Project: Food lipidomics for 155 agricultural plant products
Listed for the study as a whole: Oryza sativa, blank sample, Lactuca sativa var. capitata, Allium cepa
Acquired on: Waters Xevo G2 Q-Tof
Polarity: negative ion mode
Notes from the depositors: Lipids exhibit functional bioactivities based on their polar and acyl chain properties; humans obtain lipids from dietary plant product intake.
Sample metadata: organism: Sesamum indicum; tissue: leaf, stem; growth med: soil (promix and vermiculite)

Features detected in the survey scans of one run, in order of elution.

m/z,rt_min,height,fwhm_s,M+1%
144.884,9.11,3.8e2,4,-
106.038,9.11,2.8e2,1,-
255.822,9.11,2.4e2,2,-
156.980,9.11,1.2e2,2,-
134.892,9.12,1.8e2,2,-
938.525,9.12,4.2e2,2,-
324.719,9.13,1.8e2,3,-
697.484,9.14,2.2e2,1,-
159.974,9.14,2.1e2,4,-
144.924,9.14,3.6e2,1,-
573.527,9.14,1.4e2,4,-
485.285,9.14,2.4e2,1,-
937.528,9.15,4.7e2,2,-
106.044,9.15,1.6e2,4,-
146.874,9.15,1.2e2,2,-
101.932,9.16,2.0e2,3,-
265.145,9.16,2.4e2,2,-
185.908,9.16,2.2e2,2,-
107.026,9.16,3.6e2,2,-
671.472,9.17,4.6e2,2,-
144.881,9.17,3.6e2,2,-
669.446,9.17,2.8e2,1,-
162.894,9.17,1.6e2,3,-
959.827,9.17,1.4e2,2,-
322.713,9.18,4.0e2,4,-
148.050,9.18,2.1e2,1,-
672.466,9.18,1.3e2,2,-
324.717,9.18,1.2e2,3,-
127.051,9.19,1.8e2,2,-
142.883,9.19,2.9e2,4,-
182.838,9.20,2.4e2,2,-
673.479,9.21,1.4e2,4,-
219.848,9.21,5.9e2,5,-
199.804,9.21,2.6e2,2,-
300.204,9.21,2.1e2,2,-
146.965,9.21,5.1e2,2,-
257.821,9.21,2.2e2,2,-
134.036,9.21,2.0e2,3,-
974.817,9.22,3.5e2,4,-
124.052,9.22,3.1e2,2,-
695.465,9.22,3.3e2,4,-
243.955,9.22,1.9e2,3,-
145.049,9.23,1.9e2,2,-
201.961,9.23,1.7e2,1,-
960.842,9.23,1.4e2,2,-
199.807,9.24,1.8e2,2,-
112.985,9.24,1.2e2,1,-
148.052,9.24,2.9e2,5,-
827.665,9.24,3.2e2,1,-
320.717,9.24,3.1e2,3,-
134.033,9.24,1.7e2,2,-
122.034,9.24,1.5e2,2,-
197.808,9.25,5.2e2,3,-
257.816,9.25,5.1e2,1,-
1491.016,9.25,1.2e2,2,-
825.654,9.25,2.6e2,2,-
109.039,9.26,4.3e2,1,-
826.672,9.26,3.7e2,2,-
974.804,9.26,2.8e2,2,-
187.943,9.26,2.3e2,4,-
138.021,9.26,1.8e2,2,-
693.445,9.27,1.8e2,3,-
106.042,9.27,1.5e2,2,-
221.843,9.27,3.1e2,9,-
672.480,9.28,2.2e2,3,-
182.836,9.28,1.9e2,5,-
134.037,9.28,1.6e2,2,-
101.935,9.29,1.4e2,2,-
257.823,9.29,2.2e2,2,-
201.955,9.29,1.7e2,2,-
975.810,9.29,3.3e2,2,-
162.893,9.29,2.0e2,4,-
159.980,9.30,3.2e2,1,-
136.049,9.30,2.5e2,1,-
697.474,9.30,1.8e2,3,-
299.205,9.31,6.4e2,4,-
146.967,9.31,3.1e2,4,-
974.822,9.31,3.6e2,3,-
195.813,9.31,3.3e2,4,-
219.848,9.32,4.5e2,1,-
671.467,9.32,4.4e2,3,-
975.822,9.33,2.0e2,2,-
123.059,9.34,2.8e2,2,-
257.821,9.34,1.2e2,2,-
224.896,9.34,1.2e2,3,-
322.715,9.34,3.7e2,5,-
937.528,9.34,1.8e2,3,-
148.054,9.34,1.5e2,3,-
195.808,9.35,2.4e2,2,-
951.507,9.35,2.1e2,2,-
485.287,9.35,2.0e2,2,-
669.453,9.35,4.2e2,5,-
191.015,9.35,2.3e2,2,-
975.805,9.35,1.7e2,2,-
320.721,9.35,1.6e2,2,-
672.456,9.35,1.2e2,2,-
159.977,9.35,2.8e2,1,-
197.808,9.36,3.5e2,5,-
671.443,9.36,3.1e2,1,-
191.858,9.36,1.8e2,2,-
138.023,9.36,1.2e2,2,-
1431.082,9.37,2.1e2,1,-
199.806,9.38,2.1e2,8,-
195.817,9.38,1.5e2,1,-
219.851,9.38,3.8e2,2,-
144.882,9.38,3.8e2,3,-
670.453,9.38,2.4e2,4,-
672.471,9.38,2.3e2,3,-
191.021,9.38,2.3e2,3,-
138.021,9.39,1.6e2,3,-
116.026,9.39,1.3e2,3,-
101.932,9.40,1.2e2,3,-
146.967,9.40,4.1e2,3,-
101.936,9.40,1.7e2,3,-
938.549,9.40,1.1e2,2,-
144.879,9.41,5.7e2,2,-
195.813,9.41,2.0e2,3,-
159.973,9.41,2.9e2,1,-
320.707,9.41,2.7e2,2,-
953.524,9.41,1.9e2,2,-
106.041,9.42,1.6e2,5,-
261.898,9.42,1.4e2,2,-
187.944,9.43,2.3e2,2,-
288.756,9.43,1.2e2,2,-
320.726,9.43,3.7e2,2,-
161.888,9.43,1.2e2,3,-
299.201,9.44,6.1e2,1,-
197.808,9.44,5.0e2,3,-
322.714,9.44,3.7e2,5,-
219.840,9.44,2.5e2,3,-
324.713,9.45,3.9e2,2,-
221.843,9.45,5.7e2,6,-
144.883,9.46,3.7e2,2,-
221.849,9.46,2.6e2,3,-
159.981,9.46,2.4e2,3,-
672.463,9.46,1.9e2,4,-
164.839,9.46,1.4e2,2,-
146.968,9.46,3.5e2,2,-
319.226,9.46,1.2e2,3,-
261.894,9.47,2.3e2,2,-
973.851,9.47,2.3e2,2,-
130.042,9.48,1.5e2,3,-
197.810,9.48,3.2e2,2,-
199.804,9.48,1.8e2,2,-
694.456,9.48,1.6e2,2,-
802.574,9.48,1.2e2,2,-
693.442,9.49,4.0e2,2,-
134.038,9.49,1.4e2,4,-
142.882,9.49,5.0e2,3,-
697.480,9.49,3.5e2,1,-
300.208,9.49,1.9e2,2,-
144.925,9.50,3.6e2,2,-
195.809,9.50,2.4e2,2,-
734.483,9.50,1.8e2,2,-
137.037,9.50,1.6e2,3,-
732.444,9.50,1.5e2,2,-
319.222,9.50,3.3e2,3,-
111.010,9.50,1.5e2,3,-
951.536,9.51,3.7e2,2,-
124.051,9.51,1.2e2,2,-
937.532,9.51,2.5e2,4,43
199.808,9.51,2.4e2,2,-
148.052,9.51,2.3e2,1,-
156.981,9.51,2.3e2,2,-
159.970,9.51,1.1e2,2,-
121.041,9.51,3.5e2,2,-
322.707,9.51,3.1e2,3,-
101.939,9.52,1.7e2,1,-
146.883,9.52,1.4e2,3,-
146.965,9.52,4.5e2,3,-
144.881,9.53,4.0e2,2,-
197.806,9.53,3.4e2,2,-
344.188,9.53,1.3e2,2,-
243.904,9.53,2.6e2,3,-
324.712,9.53,2.2e2,3,-
142.887,9.53,1.8e2,2,-
123.055,9.53,1.6e2,3,-
695.460,9.54,2.1e2,2,-
199.808,9.55,4.5e2,2,-
109.038,9.55,3.3e2,3,-
951.510,9.55,1.5e2,3,-
319.233,9.56,2.2e2,2,-
197.810,9.56,3.0e2,2,-
115.920,9.56,2.1e2,1,-
261.889,9.56,1.8e2,2,-
195.815,9.57,3.6e2,1,-
485.284,9.57,1.3e2,2,-
326.716,9.57,1.2e2,2,-
693.455,9.57,2.2e2,2,-
101.935,9.57,2.0e2,4,-
696.471,9.57,1.7e2,4,-
142.883,9.58,2.3e2,4,-
1475.063,9.58,1.1e2,1,-
197.803,9.58,3.5e2,3,-
195.812,9.58,3.3e2,3,-
952.510,9.58,1.3e2,3,-
322.714,9.59,2.2e2,3,-
322.720,9.59,2.0e2,2,-
144.880,9.59,1.8e2,1,-
320.718,9.60,4.7e2,5,-
107.023,9.60,1.5e2,2,-
494.124,9.60,1.2e2,1,-
231.927,9.60,1.1e2,2,-
191.018,9.61,1.4e2,3,-
300.207,9.61,2.0e2,3,-
299.204,9.61,5.9e2,4,-
162.895,9.61,1.9e2,4,-
139.051,9.61,1.6e2,2,-
937.535,9.62,2.2e2,6,-
243.952,9.62,1.5e2,2,-
134.033,9.62,1.3e2,2,-
142.880,9.63,2.5e2,2,-
377.273,9.63,1.4e2,3,-
123.055,9.63,1.4e2,3,-
199.803,9.63,1.9e2,3,-
121.040,9.64,2.6e2,1,-
672.470,9.64,2.5e2,2,-
695.476,9.64,2.1e2,4,-
695.441,9.65,3.4e2,2,-
989.886,9.65,2.0e2,3,-
938.549,9.66,1.7e2,2,-
195.810,9.66,4.2e2,2,-
693.459,9.66,3.4e2,2,-
123.054,9.66,2.1e2,2,-
121.039,9.67,4.8e2,2,-
695.467,9.67,2.2e2,2,-
160.895,9.67,1.4e2,3,-
432.629,9.67,1.3e2,3,-
106.038,9.67,1.1e2,3,-
146.965,9.68,3.7e2,3,-
300.206,9.68,2.4e2,2,-
101.935,9.68,2.0e2,5,-
110.042,9.68,1.4e2,3,-
195.815,9.69,4.8e2,2,-
161.894,9.69,1.2e2,2,-
107.027,9.69,1.1e2,4,-
219.845,9.70,3.2e2,4,-
324.715,9.70,2.0e2,3,-
853.697,9.70,2.2e2,2,-
142.887,9.70,1.8e2,3,-
670.470,9.70,1.6e2,1,-
106.043,9.71,1.8e2,2,-
319.231,9.71,1.7e2,5,-
854.686,9.71,5.0e2,3,-
938.537,9.71,2.2e2,2,-
695.470,9.71,2.1e2,2,-
102.929,9.71,1.9e2,2,-
952.524,9.72,1.6e2,2,-
139.010,9.72,2.4e2,2,-
359.882,9.72,2.2e2,1,-
320.714,9.72,1.8e2,2,-
102.933,9.72,1.5e2,3,-
197.806,9.73,4.3e2,8,-
937.526,9.74,1.9e2,3,-
938.535,9.74,2.4e2,2,-
854.704,9.75,4.2e2,3,68
142.881,9.75,3.9e2,3,-
199.806,9.75,2.8e2,1,-
191.021,9.75,1.8e2,3,-
200.856,9.75,1.3e2,2,-
951.514,9.75,1.9e2,1,-
1005.864,9.75,1.2e2,2,-
221.842,9.76,3.5e2,2,-
854.691,9.77,4.2e2,2,-
136.051,9.77,2.2e2,2,-
109.040,9.77,6.3e2,4,-
671.470,9.77,4.0e2,3,-
693.454,9.77,1.8e2,4,-
697.481,9.77,1.8e2,3,-
182.836,9.77,3.6e2,2,-
124.049,9.77,1.9e2,1,-
1459.087,9.77,1.5e2,2,-
1004.848,9.78,4.7e2,5,-
197.810,9.78,3.8e2,3,-
243.900,9.78,1.9e2,2,-
107.025,9.78,1.5e2,2,-
138.020,9.79,1.5e2,2,-
322.717,9.80,2.6e2,2,-
119.941,9.80,1.4e2,3,-
121.041,9.80,1.2e2,3,-
219.846,9.80,6.3e2,3,-
148.050,9.80,2.8e2,2,-
324.714,9.80,2.0e2,3,-
199.799,9.80,1.5e2,5,-
802.563,9.80,1.2e2,2,-
146.966,9.81,3.7e2,3,-
127.047,9.81,3.9e2,2,-
1004.885,9.82,5.1e2,1,-
106.041,9.82,4.4e2,1,-
159.976,9.82,2.7e2,1,-
255.825,9.83,2.8e2,3,-
134.036,9.83,2.2e2,2,-
136.051,9.83,1.9e2,4,-
127.050,9.84,1.4e2,2,-
697.469,9.85,2.3e2,2,-
1459.066,9.85,1.2e2,2,-
160.892,9.85,1.2e2,2,-
669.448,9.85,4.1e2,2,-
195.811,9.85,3.9e2,1,-
671.461,9.85,3.7e2,5,-
226.901,9.85,2.1e2,2,-
853.692,9.85,2.0e2,4,-
125.035,9.85,1.4e2,2,-
286.760,9.85,1.1e2,5,-
146.965,9.85,3.2e2,4,-
111.009,9.86,1.1e2,2,-
123.054,9.86,1.6e2,1,-
282.917,9.86,1.1e2,3,-
671.472,9.87,4.4e2,5,60
197.808,9.87,3.8e2,2,-
673.488,9.87,2.2e2,3,-
137.032,9.87,1.4e2,1,-
854.689,9.87,1.4e2,2,-
1002.865,9.87,5.9e2,1,-
938.551,9.87,5.6e2,1,-
187.940,9.87,2.8e2,3,-
320.720,9.87,3.1e2,3,-
951.512,9.87,1.9e2,3,-
695.466,9.88,3.9e2,7,-
137.011,9.88,3.5e2,3,-
219.846,9.89,4.4e2,3,-
157.056,9.89,2.2e2,2,-
134.895,9.89,2.2e2,3,-
293.180,9.89,1.4e2,2,-
107.025,9.89,1.3e2,3,-
245.955,9.89,1.1e2,2,-
694.450,9.90,3.4e2,2,-
257.824,9.90,2.2e2,3,-
162.893,9.90,1.6e2,3,-
670.464,9.90,1.5e2,2,-
939.533,9.90,3.8e2,2,-
148.046,9.90,1.6e2,2,-
121.041,9.91,1.7e2,2,-
221.845,9.92,2.9e2,4,-
697.479,9.92,1.2e2,1,-
693.453,9.92,2.4e2,2,-
430.630,9.92,1.5e2,1,-
219.850,9.92,4.1e2,2,-
243.902,9.92,1.7e2,4,-
669.452,9.93,2.7e2,2,-
133.016,9.93,2.7e2,2,-
1002.890,9.94,5.8e2,2,-
106.041,9.94,2.9e2,4,-
1003.856,9.94,1.5e2,4,-
134.892,9.94,1.2e2,2,-
671.463,9.95,2.8e2,2,-
139.011,9.95,1.2e2,7,-
146.966,9.95,4.2e2,2,-
162.838,9.95,2.1e2,2,-
1002.880,9.96,3.2e2,2,-
673.482,9.96,3.2e2,2,-
123.056,9.96,1.7e2,6,-
197.813,9.97,3.4e2,2,-
494.095,9.97,2.6e2,3,-
130.041,9.97,1.5e2,2,-
191.019,9.97,1.3e2,2,-
134.033,9.97,1.2e2,2,-
938.557,9.97,2.8e2,2,-
255.819,9.98,1.4e2,2,-
106.044,9.98,1.1e2,3,-
144.883,9.98,3.2e2,9,-
162.898,9.98,1.1e2,4,-
159.979,9.98,2.6e2,2,-
182.836,9.98,1.5e2,1,-
939.532,9.98,1.2e2,2,-
1002.900,9.99,3.0e2,2,-
257.826,9.99,2.9e2,1,-
952.516,9.99,1.7e2,3,-
322.717,9.99,3.6e2,2,-
148.053,10.00,2.0e2,4,-
226.902,10.00,1.4e2,3,-
146.968,10.00,6.0e2,1,-
106.040,10.01,1.5e2,5,-
219.846,10.01,4.3e2,4,-
101.934,10.02,2.5e2,3,-
695.484,10.02,1.9e2,3,-
243.954,10.02,1.8e2,3,-
697.484,10.03,2.3e2,2,-
669.466,10.03,2.0e2,2,-
951.526,10.03,1.8e2,4,89
938.531,10.04,4.5e2,2,-
195.812,10.04,3.0e2,4,-
142.884,10.04,3.0e2,4,-
197.810,10.05,5.6e2,8,-
937.535,10.05,2.4e2,2,-
243.896,10.05,1.7e2,2,-
693.449,10.06,1.5e2,4,-
261.897,10.06,2.3e2,1,-
119.947,10.06,1.4e2,3,-
146.966,10.07,4.9e2,2,-
219.848,10.07,3.0e2,2,-
697.479,10.07,1.9e2,2,-
1472.953,10.07,1.6e2,3,-
159.975,10.08,2.8e2,1,-
123.053,10.08,1.6e2,3,-
121.043,10.08,1.2e2,2,-
324.711,10.08,2.2e2,1,-
221.844,10.09,3.4e2,2,-
288.758,10.09,1.2e2,2,-
134.034,10.09,1.4e2,5,-
